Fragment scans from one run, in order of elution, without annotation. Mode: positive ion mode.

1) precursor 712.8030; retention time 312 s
599.326 | 999
439.243 | 733
320.172 | 659
229.157 | 498
223.120 | 415
456.270 | 388
467.245 | 371
328.160 | 332
183.125 | 292
230.158 | 279
244.128 | 253
469.864 | 253
298.175 | 231

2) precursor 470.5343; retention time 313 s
229.155 | 999
410.249 | 299
467.271 | 215
450.242 | 187
382.253 | 153
342.203 | 152
230.158 | 137
229.134 | 117
234.142 | 99
439.279 | 98
393.223 | 97
413.224 | 92
422.249 | 89
342.704 | 87
314.193 | 86
239.151 | 80
254.150 | 80
197.103 | 79
468.274 | 78
311.181 | 77
257.128 | 70
391.236 | 70
296.175 | 69
430.258 | 67
240.156 | 64
411.253 | 63
230.961 | 61
390.730 | 61

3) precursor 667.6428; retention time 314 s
233.096 | 999
227.103 | 825
226.156 | 758
217.134 | 653
245.128 | 646
244.130 | 477
326.172 | 404
389.218 | 387
261.092 | 352
441.232 | 257
185.092 | 253
585.336 | 217
218.138 | 195
480.251 | 180
633.337 | 179
371.211 | 148
634.340 | 140
470.276 | 137
430.717 | 134
486.269 | 134
537.286 | 133
234.098 | 131
340.134 | 126
604.294 | 124
479.758 | 116
477.216 | 112
489.235 | 108
246.131 | 106

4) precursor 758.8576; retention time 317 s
344.182 | 999
588.301 | 330
227.103 | 244
345.185 | 178
245.129 | 158
268.166 | 150
217.134 | 135
589.305 | 109
491.249 | 90
415.232 | 57
247.129 | 54
387.238 | 49
326.171 | 38
659.336 | 37
218.137 | 33
229.119 | 32
471.223 | 32
199.108 | 31
346.186 | 30
316.165 | 29
246.132 | 26
590.306 | 26
269.168 | 25
273.160 | 24
228.107 | 23
492.252 | 23
512.287 | 21
342.182 | 18

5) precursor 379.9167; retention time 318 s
217.134 | 999
245.129 | 796
227.103 | 458
268.166 | 348
229.118 | 238
199.109 | 227
218.137 | 225
316.163 | 199
169.133 | 178
344.182 | 155
183.114 | 146
326.173 | 132
171.114 | 110
197.129 | 96
228.106 | 91
169.099 | 86
298.154 | 81
342.180 | 76
247.129 | 68
273.155 | 64
246.135 | 62
288.170 | 53
375.170 | 53
194.121 | 52

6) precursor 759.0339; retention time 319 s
344.183 | 999
588.303 | 369
345.186 | 160
227.104 | 156
245.129 | 114
589.306 | 113
268.166 | 109
217.134 | 77
491.250 | 59
415.234 | 46
387.239 | 39
471.223 | 35
659.339 | 33
247.130 | 31
326.171 | 28
229.119 | 25
590.308 | 24
316.166 | 22
346.187 | 21
246.132 | 20
199.108 | 19
492.252 | 16
269.169 | 15
228.106 | 13
416.237 | 13
660.342 | 12
218.138 | 12
512.286 | 11

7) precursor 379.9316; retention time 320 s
217.134 | 999
245.129 | 498
227.103 | 344
268.165 | 338
199.108 | 256
229.119 | 222
344.182 | 169
171.113 | 141
326.171 | 91
218.137 | 85
288.173 | 82
298.156 | 80
246.132 | 75
270.160 | 62
169.097 | 60
247.130 | 57
169.134 | 55
269.166 | 53
345.185 | 52
273.159 | 51
183.113 | 49
228.107 | 49
316.168 | 44
197.129 | 43
374.171 | 40
317.166 | 32
172.116 | 29
273.123 | 29

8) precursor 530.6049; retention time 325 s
229.155 | 999
302.150 | 123
230.159 | 114
284.139 | 86
376.222 | 62
274.156 | 60
155.082 | 56
245.127 | 33
303.154 | 31
371.207 | 30
399.202 | 25
275.156 | 25
217.135 | 25
183.150 | 17
400.205 | 17
372.203 | 14
231.158 | 12
285.142 | 11
473.274 | 11
377.225 | 11
256.147 | 10

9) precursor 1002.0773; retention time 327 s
594.322 | 999
772.403 | 652
365.218 | 515
595.326 | 481
337.222 | 361
230.115 | 304
741.394 | 246
773.404 | 225
744.408 | 196
408.190 | 176
505.243 | 163
261.124 | 135
229.154 | 125
233.126 | 125
338.227 | 119
512.288 | 116
746.408 | 98
366.221 | 97
562.264 | 88
838.440 | 85
745.401 | 83
440.247 | 82
577.291 | 80
434.274 | 78
341.181 | 74
578.293 | 73
985.485 | 72
390.181 | 70

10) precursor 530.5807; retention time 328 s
229.155 | 999
302.150 | 137
230.159 | 131
284.140 | 106
376.222 | 97
155.083 | 95
274.152 | 79
399.201 | 61
245.131 | 59
217.135 | 52
246.129 | 39
183.149 | 30
231.158 | 29

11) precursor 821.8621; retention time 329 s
437.203 | 999
215.139 | 604
272.160 | 482
409.207 | 481
338.134 | 439
550.286 | 390
385.244 | 371
607.307 | 312
438.206 | 225
581.364 | 201
410.210 | 120
310.212 | 114
551.289 | 111
169.134 | 107
367.233 | 106
608.311 | 100
273.163 | 83
582.366 | 77
522.290 | 75
386.247 | 71
339.138 | 70
197.129 | 60
216.143 | 57
439.207 | 47
419.192 | 34
339.240 | 31
310.139 | 29
523.291 | 29

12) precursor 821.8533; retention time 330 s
437.203 | 999
215.139 | 557
272.161 | 462
409.208 | 447
338.134 | 428
550.286 | 406
385.244 | 396
607.307 | 308
438.205 | 237
581.364 | 220
367.234 | 127
410.210 | 109
310.214 | 105
551.289 | 102
608.311 | 100
522.290 | 92
273.165 | 91
386.247 | 80
582.366 | 77
169.134 | 74
216.144 | 73
339.138 | 67
197.130 | 45
391.196 | 44
439.208 | 39
339.237 | 37
310.141 | 35
552.292 | 34

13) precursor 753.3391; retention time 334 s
215.140 | 999
340.161 | 628
453.244 | 568
638.349 | 382
653.360 | 298
316.187 | 290
425.250 | 204
226.119 | 192
537.301 | 191
341.164 | 186
639.351 | 149
635.349 | 145
357.187 | 145
230.114 | 136
540.274 | 136
454.247 | 129
654.361 | 126
522.265 | 126
625.366 | 125
409.244 | 124
636.341 | 112
216.142 | 106
344.182 | 100
620.338 | 100
308.195 | 89
509.307 | 82
408.223 | 79
294.182 | 79

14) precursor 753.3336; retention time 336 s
215.140 | 999
340.161 | 637
453.244 | 473
653.360 | 389
638.349 | 296
316.187 | 263
226.119 | 231
425.251 | 175
635.349 | 144
537.301 | 141
216.143 | 132
454.248 | 132
540.277 | 127
308.197 | 126
341.163 | 124
409.243 | 119
654.363 | 113
331.161 | 110
620.339 | 100
230.114 | 98
522.265 | 94
610.355 | 91
625.364 | 90
639.351 | 83
426.234 | 79
391.233 | 77
312.166 | 76
636.341 | 71

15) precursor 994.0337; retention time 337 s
376.186 | 999
618.286 | 798
261.124 | 577
505.202 | 564
358.134 | 498
489.269 | 341
878.404 | 279
377.191 | 260
619.290 | 256
590.290 | 213
506.203 | 201
477.209 | 196
879.403 | 150
262.127 | 142
601.260 | 131
233.129 | 127
716.336 | 125
488.178 | 121
602.269 | 114
715.338 | 110
584.237 | 107
279.132 | 107
620.291 | 105
247.103 | 95
852.482 | 85
490.265 | 83
487.194 | 77
374.205 | 76

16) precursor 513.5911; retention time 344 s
245.114 | 999
342.181 | 525
455.265 | 394
217.135 | 251
472.291 | 208
427.269 | 200
358.211 | 176
456.267 | 141
343.185 | 139
246.117 | 132
486.269 | 96
199.144 | 67
171.149 | 66
473.294 | 64
428.274 | 62
209.092 | 62
355.161 | 62
195.113 | 61
227.103 | 58
218.138 | 49
356.145 | 44
375.239 | 39
261.161 | 38
359.213 | 38
242.152 | 36
314.186 | 36
458.276 | 33
389.219 | 33

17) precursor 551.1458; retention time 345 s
230.114 | 999
337.223 | 461
365.217 | 274
252.134 | 226
235.144 | 197
245.129 | 168
217.133 | 159
263.139 | 145
399.203 | 144
183.150 | 135
231.117 | 115
213.088 | 105
338.225 | 99
240.170 | 85
366.220 | 75
400.205 | 51
360.193 | 46
484.290 | 44
512.286 | 37
261.124 | 35
218.137 | 35
302.149 | 32
236.147 | 32
246.131 | 31
253.137 | 30
155.083 | 29
268.166 | 27
468.261 | 27

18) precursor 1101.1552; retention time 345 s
594.325 | 999
838.445 | 408
595.326 | 333
365.218 | 314
839.448 | 177
871.470 | 149
609.339 | 137
337.223 | 103
230.114 | 91
872.473 | 82
366.220 | 71
440.249 | 62
360.192 | 62
596.329 | 54
610.341 | 51
245.129 | 50
840.451 | 43
577.297 | 40
604.313 | 37
741.392 | 35
263.139 | 34
507.258 | 34
1001.508 | 33
399.201 | 33
217.134 | 26
661.331 | 25
1002.512 | 23
576.316 | 23

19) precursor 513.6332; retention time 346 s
245.114 | 999
342.181 | 429
455.265 | 391
217.134 | 179
472.291 | 156
427.270 | 154
358.212 | 134
456.267 | 116
246.117 | 114
343.184 | 105
486.269 | 91
473.293 | 67
428.272 | 62
171.149 | 61
355.161 | 59
233.165 | 57
195.113 | 54
199.144 | 48
375.237 | 47
227.104 | 47
218.137 | 41
359.214 | 38
242.151 | 33
261.161 | 32
209.093 | 30
314.185 | 29
458.274 | 27
330.219 | 24

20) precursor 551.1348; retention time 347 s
230.114 | 999
337.223 | 479
365.218 | 279
252.134 | 267
235.145 | 237
217.134 | 191
245.129 | 181
231.117 | 129
213.087 | 127
263.139 | 125
399.203 | 107
338.226 | 96
366.220 | 84
183.150 | 78
360.191 | 76
240.172 | 69
484.290 | 61
512.287 | 45
268.167 | 43
236.147 | 40
253.141 | 38
302.151 | 33
218.138 | 32
400.206 | 31
269.162 | 31
232.119 | 30
261.124 | 30
408.192 | 29

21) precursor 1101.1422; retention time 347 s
594.324 | 999
595.325 | 341
838.444 | 317
365.218 | 297
871.469 | 178
609.337 | 137
839.446 | 129
337.223 | 109
230.114 | 87
872.472 | 71
440.248 | 65
360.191 | 61
596.327 | 59
245.128 | 58
366.221 | 57
577.296 | 52
610.338 | 51
263.138 | 48
399.201 | 44
840.451 | 40
604.311 | 33
1002.514 | 32
507.259 | 32
338.226 | 29
661.331 | 29
1083.552 | 28
741.393 | 28
873.478 | 25

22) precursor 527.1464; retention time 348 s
229.155 | 999
230.158 | 133
336.201 | 85
523.336 | 82
393.224 | 72
376.215 | 66
410.251 | 62
313.695 | 50
399.246 | 50
413.226 | 48
398.743 | 46
353.229 | 44
479.313 | 37
197.129 | 35
524.338 | 33
450.245 | 33
467.270 | 32
441.763 | 32
311.207 | 31
382.258 | 31
169.133 | 30
327.687 | 28
342.204 | 26
377.220 | 26
506.305 | 26
268.169 | 26
239.148 | 24
354.232 | 23

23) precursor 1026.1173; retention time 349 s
827.427 | 999
828.431 | 476
781.457 | 342
583.322 | 330
829.431 | 201
584.329 | 199
782.461 | 152
455.269 | 121
653.400 | 118
296.198 | 114
373.172 | 103
245.113 | 97
342.180 | 93
810.406 | 74
626.404 | 66
472.286 | 66
359.206 | 63
730.375 | 57
355.164 | 55
528.284 | 52
654.407 | 49

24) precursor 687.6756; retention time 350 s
229.155 | 999
534.218 | 249
217.082 | 237
212.104 | 198
288.119 | 180
440.249 | 178
230.158 | 146
309.145 | 112
685.366 | 91
647.302 | 88
535.221 | 77
516.206 | 75
343.197 | 70
419.190 | 63
441.251 | 55
314.149 | 43
332.160 | 43
401.182 | 42
350.133 | 40
619.304 | 40
472.205 | 39
189.088 | 38
454.191 | 38
385.170 | 37
326.171 | 37
235.108 | 36
423.221 | 36
619.271 | 35

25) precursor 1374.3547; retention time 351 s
934.414 | 999
440.249 | 702
935.414 | 593
441.253 | 223
936.418 | 217
1145.516 | 172
917.407 | 164
916.410 | 154
229.155 | 132
821.326 | 126
647.299 | 114
1146.514 | 91
553.334 | 88
906.418 | 80
212.101 | 65
706.299 | 64
1086.538 | 61
937.427 | 55
1087.562 | 51
822.334 | 50
803.317 | 50
1147.520 | 47
1158.593 | 47
898.388 | 46
755.387 | 46
907.424 | 46
534.215 | 45
1128.490 | 45

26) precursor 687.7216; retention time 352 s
229.155 | 999
534.217 | 266
217.082 | 234
212.103 | 174
440.250 | 155
288.119 | 117
230.158 | 104
647.301 | 91
309.145 | 80
685.365 | 74
535.220 | 64
516.208 | 63
343.198 | 61
314.150 | 47
419.191 | 46
605.254 | 42
326.172 | 41
441.253 | 40
619.305 | 38
312.119 | 36
619.270 | 34
316.151 | 34
332.160 | 34
235.108 | 32
350.134 | 30
648.307 | 30
423.222 | 30
535.260 | 29

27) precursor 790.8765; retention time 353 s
383.228 | 999
229.155 | 406
286.177 | 254
261.124 | 232
384.231 | 211
530.296 | 150
408.189 | 143
233.130 | 140
287.179 | 75
562.262 | 72
627.349 | 66
505.243 | 65
245.129 | 60
230.158 | 56
217.134 | 51
252.134 | 48
531.299 | 48
337.224 | 45
563.269 | 41
628.351 | 39
234.132 | 36
262.127 | 32
385.236 | 31
268.165 | 27
677.338 | 27
288.181 | 26
302.147 | 26
477.248 | 26

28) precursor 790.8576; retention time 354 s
383.228 | 999
229.155 | 439
286.176 | 287
261.124 | 253
530.298 | 207
233.129 | 161
384.232 | 145
245.128 | 120
408.189 | 113
562.264 | 96
409.195 | 87
505.244 | 85
627.348 | 69
385.231 | 66
390.181 | 63
230.155 | 60
287.178 | 42
262.123 | 39
534.266 | 39
337.223 | 36
365.218 | 36
342.181 | 35
531.306 | 33
399.201 | 33
628.347 | 32
318.143 | 30
290.150 | 27
512.282 | 27

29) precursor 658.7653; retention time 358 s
227.102 | 999
226.156 | 708
340.132 | 497
217.134 | 460
245.128 | 316
326.170 | 245
389.218 | 230
261.123 | 176
227.158 | 165
585.337 | 158
243.080 | 154
487.203 | 148
228.106 | 140
441.232 | 130
371.208 | 108
320.159 | 108
459.205 | 102
470.276 | 98
327.174 | 95
489.232 | 95
488.202 | 87
516.279 | 86
372.218 | 84
409.242 | 77
201.124 | 77
246.133 | 77
298.178 | 76
365.702 | 68

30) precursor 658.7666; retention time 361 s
227.103 | 999
226.155 | 792
217.134 | 528
340.132 | 374
326.171 | 249
245.128 | 204
389.218 | 193
585.338 | 165
487.201 | 164
227.159 | 141
261.122 | 141
459.206 | 140
441.233 | 121
197.129 | 115
489.233 | 113
371.208 | 106
228.105 | 104
586.341 | 97
470.275 | 96
361.224 | 84
243.081 | 83
633.339 | 80
417.214 | 73
218.137 | 72
557.344 | 70
341.138 | 70
488.205 | 65
471.275 | 63

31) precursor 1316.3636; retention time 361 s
875.412 | 999
604.297 | 369
226.156 | 366
876.412 | 331
1201.580 | 273
1200.591 | 270
829.444 | 267
712.348 | 232
713.344 | 232
877.420 | 219
389.229 | 216
470.272 | 197
830.447 | 162

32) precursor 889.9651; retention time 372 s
383.228 | 999
627.348 | 337
384.232 | 210
229.155 | 190
628.352 | 140
245.129 | 124
286.176 | 95
360.191 | 92
263.139 | 78
399.204 | 74
217.133 | 67
530.295 | 55
629.354 | 44
235.144 | 41
661.333 | 35
230.158 | 35
479.262 | 32
507.257 | 31
790.411 | 30
264.140 | 25
246.130 | 25
400.205 | 24
385.234 | 24
604.313 | 22
287.181 | 22
361.193 | 20
252.133 | 19
531.299 | 18

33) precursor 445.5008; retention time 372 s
229.155 | 999
217.135 | 726
245.128 | 715
286.177 | 476
399.202 | 460
383.227 | 445
235.143 | 384
263.139 | 250
342.182 | 141
246.133 | 125
384.234 | 124
261.122 | 108
360.190 | 108
155.084 | 105
218.137 | 89
236.148 | 89
337.222 | 87
302.151 | 83
230.158 | 80
183.151 | 77
268.167 | 75
287.178 | 75
400.204 | 74
270.143 | 65
408.190 | 62
233.131 | 52

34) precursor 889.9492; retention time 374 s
383.229 | 999
627.350 | 303
384.232 | 201
229.155 | 161
628.352 | 126
360.191 | 99
245.129 | 95
286.176 | 94
263.140 | 90
217.134 | 68
399.202 | 62
530.296 | 48
507.259 | 31
385.233 | 31
790.411 | 30
661.333 | 29
235.144 | 27
629.355 | 26
479.264 | 21
230.158 | 21
361.195 | 20
337.224 | 18
791.415 | 17
287.179 | 17
604.311 | 16
408.191 | 16
246.132 | 16
252.134 | 16

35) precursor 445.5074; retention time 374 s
229.155 | 999
245.128 | 777
217.134 | 754
235.144 | 653
286.176 | 546
383.227 | 440
399.202 | 384
263.139 | 270
302.149 | 179
384.229 | 131
230.157 | 121
246.131 | 118
371.207 | 116
218.137 | 103
236.147 | 94
254.150 | 89
360.191 | 88
287.179 | 88
261.122 | 82
233.129 | 81
270.145 | 81
337.221 | 72
155.083 | 66
252.134 | 66
400.206 | 66
284.139 | 62
183.150 | 61
342.182 | 59

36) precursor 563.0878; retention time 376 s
455.264 | 999
342.181 | 827
344.181 | 804
245.129 | 770
227.103 | 667
472.291 | 441
427.269 | 413
199.108 | 337
229.119 | 336
555.327 | 258
486.271 | 248
217.134 | 224
456.267 | 218
358.211 | 215
199.145 | 198
171.150 | 189
343.183 | 172
326.170 | 169
428.271 | 150
473.292 | 139
247.130 | 124
345.183 | 118
556.330 | 118
306.147 | 115
261.160 | 113
359.211 | 111
195.114 | 110
246.133 | 108

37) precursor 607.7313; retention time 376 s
230.114 | 999
337.223 | 315
365.218 | 299
231.117 | 164
252.134 | 164
213.160 | 163
261.123 | 153
399.203 | 114
217.133 | 113
594.324 | 113
379.197 | 103
268.164 | 103
338.226 | 98
185.164 | 93
581.342 | 87
245.128 | 83
240.170 | 80
408.189 | 79
528.276 | 73
582.348 | 68
328.227 | 68
351.198 | 65
213.086 | 60
400.202 | 60
376.220 | 58
562.271 | 58
464.284 | 58
343.193 | 53

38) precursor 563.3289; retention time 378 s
344.182 | 999
455.265 | 994
342.181 | 904
227.103 | 767
245.129 | 599
472.291 | 530
427.270 | 376
229.119 | 327
555.328 | 320
456.268 | 315
199.108 | 292
358.212 | 289
326.171 | 256
217.134 | 248
486.270 | 236
343.184 | 192
345.185 | 186
247.130 | 157
171.150 | 150
199.145 | 148
473.294 | 137
195.113 | 130
556.331 | 103
375.239 | 102
246.132 | 94
228.106 | 89
428.272 | 87
306.145 | 86

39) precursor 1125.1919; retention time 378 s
926.499 | 999
927.501 | 537
781.460 | 471
583.323 | 346
782.462 | 220
928.504 | 141
584.326 | 117
472.239 | 105
455.264 | 94
344.181 | 90
653.400 | 87
342.181 | 73
783.464 | 59
682.389 | 38
454.228 | 36
654.402 | 35
585.327 | 32
909.472 | 32
929.505 | 31
472.292 | 30
296.197 | 26
456.266 | 24
555.328 | 23
753.463 | 23
829.442 | 22
473.242 | 22
683.393 | 22
809.416 | 21

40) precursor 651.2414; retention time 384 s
230.114 | 999
300.191 | 425
337.223 | 334
365.218 | 220
201.124 | 209
609.335 | 169
231.118 | 150
594.325 | 144
399.203 | 125
252.134 | 123
463.253 | 101
581.346 | 99
240.172 | 97
338.223 | 95
183.148 | 87
245.129 | 82
408.191 | 78
244.129 | 76
213.086 | 71
366.221 | 68
301.194 | 68
261.125 | 66
263.139 | 65
211.142 | 63
610.339 | 62
560.302 | 58
476.253 | 51
217.135 | 48

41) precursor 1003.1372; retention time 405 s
383.228 | 999
627.347 | 500
628.351 | 200
229.155 | 200
384.231 | 200
790.411 | 166
376.222 | 113
399.202 | 104
791.416 | 97
213.160 | 96
620.341 | 92
286.177 | 87
245.128 | 81
473.274 | 75
230.158 | 70
530.297 | 70
629.352 | 66
358.213 | 64
408.190 | 61
261.125 | 56
774.408 | 52
621.347 | 50
385.232 | 49
217.134 | 49
388.185 | 48
365.218 | 47
278.150 | 46
457.282 | 38

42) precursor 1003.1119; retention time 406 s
383.229 | 999
627.349 | 475
790.416 | 295
384.231 | 191
628.351 | 186
213.161 | 171
229.155 | 165
408.193 | 118
620.340 | 112
217.134 | 107
376.222 | 94
286.175 | 92
399.203 | 78
592.350 | 72
230.155 | 69
473.276 | 67
791.414 | 66
365.217 | 65
774.423 | 58
342.177 | 57
377.228 | 52

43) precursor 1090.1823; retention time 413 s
383.228 | 999
627.348 | 686
300.192 | 207
790.412 | 206
791.416 | 183
628.351 | 173
707.375 | 165
384.230 | 164
286.176 | 145
229.154 | 133
463.256 | 98
245.127 | 91
217.133 | 85
201.123 | 77
565.293 | 77
792.412 | 77
679.379 | 74
804.422 | 74
301.194 | 71
408.192 | 71
385.228 | 69
708.374 | 67
261.122 | 64
861.452 | 62
530.299 | 61
629.360 | 60
400.210 | 55
561.307 | 55

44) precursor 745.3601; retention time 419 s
229.155 | 999
437.202 | 765
338.135 | 599
409.207 | 408
438.205 | 185
550.285 | 150
169.134 | 148
310.212 | 136
410.209 | 116
686.397 | 116
197.129 | 112
625.376 | 109
339.138 | 102
624.873 | 102
230.159 | 88
310.138 | 86
441.761 | 86
607.301 | 81
241.082 | 76
410.253 | 63
625.869 | 63
711.392 | 62
198.129 | 55
302.154 | 55
687.395 | 55
526.816 | 55
367.235 | 54
683.395 | 53

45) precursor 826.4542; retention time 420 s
344.182 | 999
345.184 | 443
583.323 | 426
227.102 | 326
331.161 | 314
725.417 | 288
230.115 | 227
342.183 | 219
395.263 | 177
296.197 | 173
455.263 | 173
584.328 | 165
707.404 | 159
626.350 | 151
726.422 | 138
397.242 | 136
199.109 | 122
608.340 | 110
247.129 | 108
555.326 | 107
527.281 | 105
472.292 | 96
427.268 | 93
197.129 | 90
385.212 | 88
430.229 | 87
486.269 | 86
454.227 | 85

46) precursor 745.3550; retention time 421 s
229.155 | 999
437.202 | 756
338.134 | 648
409.208 | 472
438.206 | 148
169.134 | 139
197.129 | 131
339.138 | 124
686.396 | 116
410.211 | 107
230.159 | 106
550.287 | 105
624.873 | 85
310.211 | 76
367.234 | 75
711.393 | 74
241.081 | 68
410.250 | 66
607.308 | 55
526.816 | 55
687.401 | 50
310.140 | 50
393.225 | 48
683.401 | 46
625.376 | 45
625.882 | 43
626.377 | 42
551.288 | 38

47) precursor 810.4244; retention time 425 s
360.191 | 999
361.193 | 228
263.139 | 160
228.134 | 87
638.352 | 87
362.200 | 83
264.141 | 67
296.195 | 48

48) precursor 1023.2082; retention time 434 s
360.191 | 999
361.194 | 311
653.359 | 130
263.139 | 109
654.366 | 88
362.200 | 78
459.259 | 78
635.354 | 74
296.195 | 73

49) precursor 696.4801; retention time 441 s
245.113 | 999
583.322 | 385
342.181 | 273
455.266 | 245
200.140 | 205
638.349 | 158
427.269 | 156
486.272 | 132
409.244 | 132
639.355 | 117
537.298 | 114
472.291 | 110
246.115 | 105
343.185 | 105
584.325 | 99
554.330 | 90
195.114 | 85
355.161 | 80
492.319 | 75
197.127 | 62
308.199 | 61
426.266 | 56
397.249 | 55
209.110 | 54
228.134 | 54
233.163 | 54
467.277 | 54
296.199 | 54

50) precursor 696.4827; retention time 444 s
245.114 | 999
342.181 | 357
583.322 | 353
200.140 | 288
455.264 | 164
409.243 | 155
228.134 | 150
638.348 | 140
584.325 | 126
427.272 | 124
391.234 | 113
308.196 | 106
537.305 | 104
217.135 | 95
343.182 | 95
358.211 | 90
472.290 | 90
486.272 | 84
639.355 | 84
368.205 | 75
233.162 | 70
467.270 | 70
538.312 | 70
261.162 | 64
355.162 | 64
467.786 | 64
456.266 | 63
454.285 | 62

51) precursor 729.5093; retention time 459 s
344.181 | 999
583.322 | 895
227.103 | 477
200.140 | 393
638.348 | 311
584.326 | 283
455.264 | 259
228.133 | 245
342.181 | 241
472.289 | 218
345.183 | 188
229.119 | 186
486.269 | 159
620.339 | 157
197.130 | 137
427.269 | 133
555.327 | 125
639.353 | 123
199.108 | 121
326.170 | 121
308.197 | 115
456.267 | 112
245.130 | 112
409.242 | 111
454.226 | 107
314.187 | 101
537.301 | 99
487.270 | 94

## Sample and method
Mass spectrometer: maXis 4G
Sample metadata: run type: blank
Study: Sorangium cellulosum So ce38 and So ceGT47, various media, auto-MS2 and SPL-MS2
